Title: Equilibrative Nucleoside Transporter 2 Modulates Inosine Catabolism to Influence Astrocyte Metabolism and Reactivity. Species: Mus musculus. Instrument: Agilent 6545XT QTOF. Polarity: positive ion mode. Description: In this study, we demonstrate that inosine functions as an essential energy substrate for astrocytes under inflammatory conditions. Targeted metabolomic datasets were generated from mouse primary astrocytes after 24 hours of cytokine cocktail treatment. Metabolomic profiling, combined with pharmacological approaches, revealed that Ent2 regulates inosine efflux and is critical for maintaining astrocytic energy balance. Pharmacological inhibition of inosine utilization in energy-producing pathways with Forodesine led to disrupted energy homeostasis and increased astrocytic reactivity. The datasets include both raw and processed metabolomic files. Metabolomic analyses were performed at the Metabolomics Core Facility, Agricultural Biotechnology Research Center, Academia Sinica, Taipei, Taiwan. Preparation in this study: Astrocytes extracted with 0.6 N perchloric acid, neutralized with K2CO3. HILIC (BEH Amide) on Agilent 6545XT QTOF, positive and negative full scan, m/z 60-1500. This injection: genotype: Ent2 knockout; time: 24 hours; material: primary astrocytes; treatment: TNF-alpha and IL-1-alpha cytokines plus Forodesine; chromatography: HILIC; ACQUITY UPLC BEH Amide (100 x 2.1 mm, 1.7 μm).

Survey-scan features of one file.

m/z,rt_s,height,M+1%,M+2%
434.312,63,5.4e2,-,-
222.113,63,3.9e2,-,-
152.070,64,5.0e2,-,-
346.014,64,3.9e2,-,-
724.883,64,3.0e2,-,-
560.324,65,2.5e2,-,-
139.087,67,9.3e2,-,-
327.200,67,7.2e2,-,-
283.174,67,1.6e3,-,-
187.053,67,1.4e3,-,-
89.059,67,1.3e3,-,-
217.104,67,1.0e3,-,-
202.179,67,6.3e2,-,-
100.113,67,5.5e2,-,-
87.044,67,5.3e2,-,-
368.015,67,4.5e2,-,-
348.030,67,2.9e2,-,-
366.000,68,1.3e3,-,-
195.123,68,1.2e3,-,-
108.044,68,1.1e3,-,-
130.159,68,1.1e3,-,-
286.997,68,7.9e2,-,-
126.073,68,6.4e2,-,-
300.201,68,4.1e2,-,-
146.063,68,3.8e2,-,-
95.060,68,3.7e2,-,-
98.060,68,3.7e2,-,-
235.019,68,3.5e2,-,-
138.938,68,7.2e2,-,-
82.052,68,4.8e2,-,-
75.001,68,4.4e2,-,-
226.180,68,4.3e2,-,-
158.165,69,3.5e2,-,-
140.937,69,3.1e2,-,-
227.223,69,1.1e3,-,-
386.083,69,8.4e2,-,-
733.833,70,2.6e2,-,-
90.935,70,2.8e2,-,-
105.954,71,5.1e2,-,-
135.081,71,4.3e2,-,-
149.024,72,7.4e2,-,-
399.346,72,5.2e2,-,-
228.195,72,5.0e2,-,-
143.117,72,4.4e2,-,-
425.362,72,3.8e2,-,-
391.283,72,3.7e2,-,-
427.377,72,7.7e2,-,-
93.070,72,5.7e2,-,-
223.977,72,4.3e2,-,-
193.122,72,3.5e2,-,-
251.981,72,2.7e2,-,-
728.879,73,5.1e2,-,-
239.127,73,4.7e2,-,-
724.884,73,3.7e2,-,-
98.070,73,3.1e2,-,-
267.157,73,2.9e2,-,-
167.107,73,1.1e3,-,-
373.937,73,6.3e2,-,-
181.123,73,6.0e2,-,-
472.310,73,4.4e2,-,-
151.113,73,4.0e2,-,-
490.920,73,3.8e2,-,-
253.140,73,3.6e2,-,-
255.195,73,3.6e2,-,-
516.337,73,3.3e2,-,-
88.112,74,1.1e3,-,-
726.881,74,7.7e2,-,-
169.086,74,7.4e2,-,-
375.934,74,6.6e2,-,-
55.990,74,5.8e2,-,-
492.916,74,4.6e2,-,-
428.284,74,4.3e2,-,-
166.060,74,3.5e2,-,-
316.321,74,3.0e2,-,-
113.060,74,9.9e2,-,-
115.076,74,9.8e2,-,-
139.972,74,8.8e2,-,-
317.173,74,6.7e2,-,-
101.041,74,5.9e2,-,-
139.051,74,5.5e2,-,-
198.127,74,5.1e2,-,-
159.059,74,4.9e2,-,-
213.146,74,4.8e2,-,-
117.986,74,4.6e2,-,-
389.911,74,4.1e2,-,-
103.055,74,3.8e2,-,-
142.091,74,3.8e2,-,-
277.180,74,3.2e2,-,-
747.810,74,3.1e2,-,-
83.050,75,1.4e3,-,-
387.101,75,1.3e3,-,-
134.063,75,1.3e3,-,-
79.054,75,1.2e3,-,-
59.049,75,1.1e3,-,-
109.064,75,7.7e2,-,-
191.154,75,5.0e2,-,-
155.107,75,4.3e2,-,-
100.952,75,4.2e2,-,-
203.976,75,3.7e2,-,-
491.358,75,3.7e2,-,-
118.122,75,3.3e2,-,-
194.162,75,3.3e2,-,-
209.155,75,3.3e2,-,-
560.362,75,2.9e2,-,-
396.864,75,2.8e2,-,-
178.158,75,1.4e3,-,-
235.019,75,1.2e3,-,-
95.086,75,1.2e3,-,-
118.013,75,9.0e2,-,-
109.101,75,8.7e2,-,-
248.052,75,6.7e2,-,-
135.104,75,5.9e2,-,-
240.196,75,4.1e2,-,-
185.118,75,3.5e2,-,-
251.125,75,3.4e2,-,-
107.073,76,1.6e3,-,-
106.066,76,1.5e3,-,-
102.128,76,1.3e3,-,-
118.978,76,7.5e2,-,-
84.003,76,7.3e2,-,-
107.085,76,6.8e2,-,-
124.110,76,6.0e2,-,-
157.943,76,5.7e2,-,-
214.144,76,4.7e2,-,-
165.091,76,4.6e2,-,-
238.181,76,4.1e2,-,-
204.140,76,3.9e2,-,-
210.186,76,2.7e2,-,-
175.122,76,2.7e2,-,-
81.070,76,1.6e3,-,-
77.038,76,1.6e3,-,-
372.140,76,1.6e3,24,-
101.071,76,1.5e3,-,-
154.123,76,1.5e3,-,-
237.195,76,1.4e3,-,-
120.081,76,1.3e3,-,-
212.143,76,1.2e3,-,-
180.175,76,1.2e3,-,-
102.091,76,1.0e3,-,-
176.143,76,9.1e2,-,-
288.289,76,9.1e2,-,-
99.044,76,8.9e2,-,-
102.037,76,8.5e2,-,-
178.122,76,7.3e2,-,-
182.153,76,7.2e2,-,-
55.054,76,7.0e2,-,-
141.091,76,6.5e2,-,-
198.112,76,5.4e2,-,-
205.133,76,5.0e2,-,-
391.908,76,4.4e2,-,-
329.157,76,4.2e2,-,-
270.977,76,3.7e2,-,-
269.137,76,3.5e2,-,-
90.091,76,3.4e2,-,-
95.049,76,3.4e2,-,-
225.111,76,3.0e2,-,-
100.076,77,1.6e3,-,-
70.029,77,1.5e3,-,-
170.117,77,1.4e3,-,-
134.096,77,1.0e3,-,-
128.106,77,9.8e2,-,-
158.075,77,9.6e2,-,-
216.123,77,9.3e2,-,-
101.060,77,9.0e2,-,-
176.875,77,7.5e2,-,-
172.096,77,6.7e2,-,-
94.065,77,6.3e2,-,-
211.133,77,5.7e2,-,-
208.169,77,5.4e2,-,-
90.037,77,5.4e2,-,-
180.138,77,5.1e2,-,-
226.143,77,5.1e2,-,-
168.137,77,4.6e2,-,-
168.103,77,4.5e2,-,-
222.149,77,4.2e2,-,-
247.020,77,1.4e3,-,-
281.160,77,1.2e3,-,-
249.135,77,8.5e2,-,-
265.131,77,8.1e2,-,-
131.081,77,7.1e2,-,-
824.482,78,1.6e3,-,-
436.774,78,1.5e3,-,-
300.278,78,1.5e3,-,-
197.968,78,1.4e3,-,-
443.272,78,1.4e3,-,-
383.987,78,1.3e3,-,-
153.138,78,1.3e3,-,-
148.043,78,1.3e3,-,-
343.295,78,1.2e3,-,-
95.060,78,1.2e3,-,-
114.092,78,1.2e3,-,-
459.282,78,1.2e3,-,-
283.949,78,1.1e3,-,-
461.043,78,1.1e3,-,-
197.075,78,1.1e3,-,-
309.156,78,1.1e3,-,-
93.011,78,1.1e3,-,-
465.285,78,1.0e3,-,-
295.155,78,1.0e3,-,-
503.304,78,9.0e2,-,-
